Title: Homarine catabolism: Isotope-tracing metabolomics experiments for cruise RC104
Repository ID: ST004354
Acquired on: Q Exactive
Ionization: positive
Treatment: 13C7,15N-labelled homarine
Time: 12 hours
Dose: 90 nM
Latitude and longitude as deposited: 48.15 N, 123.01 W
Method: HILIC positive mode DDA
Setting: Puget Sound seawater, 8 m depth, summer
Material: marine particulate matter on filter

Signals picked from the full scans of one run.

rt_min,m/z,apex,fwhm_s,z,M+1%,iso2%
6.02,84.058,4.0e4,9,-,-,-
6.02,277.922,3.7e4,36,-,-,-
6.02,147.083,2.4e4,11,-,-,-
6.02,324.074,2.2e4,30,-,-,-
6.02,91.042,2.2e4,37,-,-,-
6.02,138.073,2.0e4,8,-,-,-
6.04,208.918,2.6e4,55,-,-,-
6.04,230.059,1.9e4,32,-,-,-
6.04,313.176,1.5e4,38,-,-,-
6.06,96.045,4.5e4,12,-,-,-
6.06,192.944,4.2e4,43,-,-,-
6.06,384.403,3.1e4,14,-,-,-
6.06,112.095,1.6e4,29,-,-,-
6.06,427.108,1.4e4,18,-,-,-
6.09,100.075,3.9e4,25,-,-,-
6.09,93.058,3.4e4,21,-,-,-
6.09,176.018,1.5e4,11,-,-,-
6.11,140.055,5.8e4,20,-,-,-
6.11,146.532,5.8e4,7,-,-,-
6.11,138.475,4.9e4,16,-,-,-
6.11,219.080,3.9e4,12,-,-,-
6.11,95.056,2.5e4,14,-,-,-
6.11,521.358,2.2e4,57,-,-,-
6.11,137.904,2.0e4,14,-,-,-
6.11,138.170,1.7e4,7,-,-,-
6.11,79.042,1.5e4,20,-,-,-
6.13,343.295,4.4e4,48,-,-,-
6.13,141.074,4.4e4,18,-,-,-
6.13,160.037,3.4e4,24,-,-,-
6.13,145.911,2.9e4,27,-,-,-
6.13,146.099,2.7e4,18,-,-,-
6.13,408.222,2.4e4,38,-,-,-
6.13,146.117,2.3e4,34,-,-,-
6.13,189.123,1.9e4,19,-,-,-
6.15,99.076,3.5e4,27,-,-,-
6.15,202.122,2.8e4,12,-,-,-
6.15,69.045,2.6e4,25,-,-,-
6.15,66.035,2.4e4,21,-,-,-
6.15,78.034,1.6e4,30,-,-,-
6.16,148.993,5.2e4,70,-,-,-
6.16,84.058,4.3e4,11,-,-,-
6.16,84.048,3.8e4,15,-,-,-
6.16,126.066,2.7e4,23,-,-,-
6.16,312.229,1.7e4,59,-,-,-
6.18,60.064,6.4e4,51,-,-,-
6.18,203.132,6.0e4,25,-,-,-
6.18,340.267,4.7e4,242,-,-,-
6.18,196.004,4.4e4,23,-,-,-
6.18,94.046,3.9e4,15,-,-,-
6.18,195.123,2.4e4,28,-,-,-
6.18,144.622,2.0e4,22,-,-,-
6.18,60.058,1.9e4,37,-,-,-
6.21,146.108,5.6e4,21,-,-,-
6.21,212.143,5.6e4,252,-,-,-
6.21,124.071,3.1e4,21,-,-,-
6.21,146.096,3.1e4,20,-,-,-
6.21,138.035,2.3e4,25,-,-,-
6.21,124.077,2.2e4,16,-,-,-
6.21,175.025,2.2e4,21,-,-,-
6.21,146.103,1.9e4,7,-,-,-
6.21,244.263,1.5e4,44,-,-,-
6.23,146.109,3.9e4,15,-,-,-
6.23,319.054,3.8e4,75,-,-,-
6.23,102.034,3.5e4,8,-,-,-
6.23,138.086,3.2e4,15,-,-,-
6.23,145.090,2.5e4,10,-,-,-
6.23,283.123,2.3e4,16,-,-,-
6.23,98.072,1.8e4,33,-,-,-
6.23,112.087,1.7e4,15,-,-,-
6.23,141.064,1.7e4,19,-,-,-
6.23,436.342,1.6e4,16,-,-,-
6.24,146.532,6.3e4,15,-,-,-
6.24,137.637,5.1e4,24,-,-,-
6.24,261.121,3.3e4,39,-,-,-
6.24,260.160,2.4e4,60,-,-,-
6.24,226.180,2.0e4,58,-,-,-
6.24,235.080,1.6e4,18,-,-,-
6.27,84.058,5.4e4,8,-,-,-
6.27,145.982,4.1e4,18,-,-,-
6.27,137.970,3.0e4,19,-,-,-
6.27,138.140,2.2e4,27,-,-,-
6.27,138.141,2.0e4,9,-,-,-
6.27,151.096,1.8e4,16,-,-,-
6.27,89.071,1.2e4,18,-,-,-
6.29,285.200,4.0e4,99,-,-,-
6.29,268.104,2.1e4,8,-,-,-
6.29,164.136,1.9e4,9,-,-,-
6.29,228.069,1.5e4,13,-,-,-
6.29,298.151,1.4e4,19,-,-,-
6.29,101.055,9.3e3,19,-,-,-
6.31,240.142,3.6e4,28,-,-,-
6.31,195.088,2.9e4,32,-,-,-
6.31,256.165,2.5e4,48,-,-,-
6.33,315.301,2.0e4,63,-,-,-
6.36,69.045,2.8e4,10,-,-,-
6.36,95.056,1.6e4,11,-,-,-
6.36,176.143,1.5e4,18,-,-,-
6.36,177.055,1.4e4,37,-,-,-
6.36,224.164,1.2e4,48,-,-,-
6.38,83.066,2.3e4,25,-,-,-
6.38,174.113,1.7e4,18,-,-,-
6.38,256.263,1.5e4,59,-,-,-
6.38,134.118,1.2e4,13,-,-,-
6.38,396.395,1.0e4,48,-,-,-
6.40,200.049,6.9e4,31,-,-,-
6.40,208.170,1.9e4,63,-,-,-
6.40,147.083,1.8e4,9,-,-,-
6.40,324.217,1.5e4,11,-,-,-
6.40,95.086,1.2e4,32,-,-,-
6.40,65.027,1.1e4,13,-,-,-
6.40,296.046,9.9e3,10,-,-,-
6.40,248.941,9.6e3,19,-,-,-
6.43,158.117,4.5e4,28,-,-,-
6.43,74.061,1.4e4,91,-,-,-
6.43,306.181,1.1e4,21,-,-,-
6.43,240.232,9.6e3,13,-,-,-
6.43,400.887,9.2e3,30,-,-,-
6.43,240.171,8.7e3,56,-,-,-
6.43,367.332,7.9e3,23,-,-,-
6.43,213.093,7.3e3,18,-,-,-
6.45,94.053,1.7e4,24,-,-,-
6.45,428.275,1.5e4,26,-,-,-
6.45,253.093,1.4e4,13,-,-,-
6.45,313.176,1.3e4,32,-,-,-
6.45,189.073,1.0e4,11,-,-,-
6.47,199.108,2.9e4,34,-,-,-
6.47,288.290,1.0e4,15,-,-,-
6.47,179.064,7.9e3,59,-,-,-
6.47,83.075,6.8e3,16,-,-,-
6.49,84.058,3.8e4,12,-,-,-
6.49,220.118,1.7e4,27,-,-,-
6.49,212.074,1.4e4,16,-,-,-
6.49,129.102,1.2e4,74,-,-,-
6.49,151.087,9.7e3,29,-,-,-
6.49,93.022,7.6e3,57,-,-,-
6.51,102.067,1.2e4,17,-,-,-
6.51,332.185,1.0e4,33,-,-,-
6.51,188.024,9.7e3,53,-,-,-
6.51,213.147,8.6e3,57,-,-,-
6.51,188.128,8.3e3,49,-,-,-
6.51,235.913,7.7e3,16,-,-,-
6.53,218.139,2.2e4,29,-,-,-
6.53,146.532,1.5e4,11,-,-,-
6.53,146.108,1.2e4,8,-,-,-
6.53,172.153,1.1e4,16,-,-,-
6.53,103.051,7.2e3,21,-,-,-
6.56,216.095,9.8e3,18,-,-,-
6.56,316.285,9.1e3,20,-,-,-
6.56,140.082,7.6e3,13,-,-,-
6.58,199.181,1.1e4,87,-,-,-
6.58,257.222,7.7e3,16,-,-,-
6.58,233.915,7.7e3,68,-,-,-
6.58,400.244,7.4e3,20,-,-,-
6.60,358.233,1.3e4,44,-,-,-
6.60,420.332,7.2e3,27,-,-,-
6.65,215.089,1.2e4,30,-,-,-
6.65,708.511,1.0e4,45,-,-,-
6.65,232.937,8.3e3,20,-,-,-
6.65,156.102,7.7e3,13,-,-,-
6.65,170.129,7.7e3,76,-,-,-
6.65,245.150,7.1e3,44,-,-,-
6.65,205.082,6.9e3,18,-,-,-
6.65,268.154,6.7e3,19,-,-,-
6.65,155.118,6.6e3,45,-,-,-
6.67,258.279,8.1e3,25,-,-,-
6.67,259.169,8.0e3,32,-,-,-
6.67,124.041,7.8e3,11,-,-,-
6.67,89.060,7.5e3,41,-,-,-
6.67,228.123,6.7e3,34,-,-,-
6.70,154.086,1.2e4,75,-,-,-
6.72,103.055,3.9e4,24,-,-,-
6.72,91.055,1.7e4,54,-,-,-
6.72,250.043,1.0e4,34,-,-,-
6.72,217.107,7.0e3,29,-,-,-
6.74,149.060,9.0e3,47,-,-,-
6.74,124.041,8.0e3,8,-,-,-
6.77,192.102,1.6e4,26,-,-,-
6.77,187.111,1.0e4,17,-,-,-
6.77,213.094,9.3e3,19,-,-,-
6.79,225.937,2.6e4,24,-,-,-
6.79,144.081,1.3e4,35,-,-,-
6.79,352.047,9.9e3,16,-,-,-
6.82,121.084,3.5e4,24,-,-,-
6.82,128.131,3.4e4,22,-,-,-
6.82,167.083,2.1e4,24,-,-,-
6.82,121.078,9.2e3,18,-,-,-
6.84,258.929,1.2e4,14,-,-,-
6.84,181.986,1.2e4,30,-,-,-
6.84,249.013,9.8e3,26,-,-,-
6.84,168.093,8.0e3,14,-,-,-
6.84,241.911,7.5e3,23,-,-,-
6.84,173.130,7.4e3,37,-,-,-
6.86,174.137,6.8e4,24,1,14,-
6.86,140.959,6.7e4,26,-,-,-
6.86,210.050,2.3e4,27,-,-,-
6.86,142.086,1.2e4,48,-,-,-
6.86,156.933,1.0e4,17,-,-,-
6.86,127.125,1.0e4,16,-,-,-
6.86,107.050,8.1e3,30,-,-,-
6.86,213.101,7.9e3,33,-,-,-
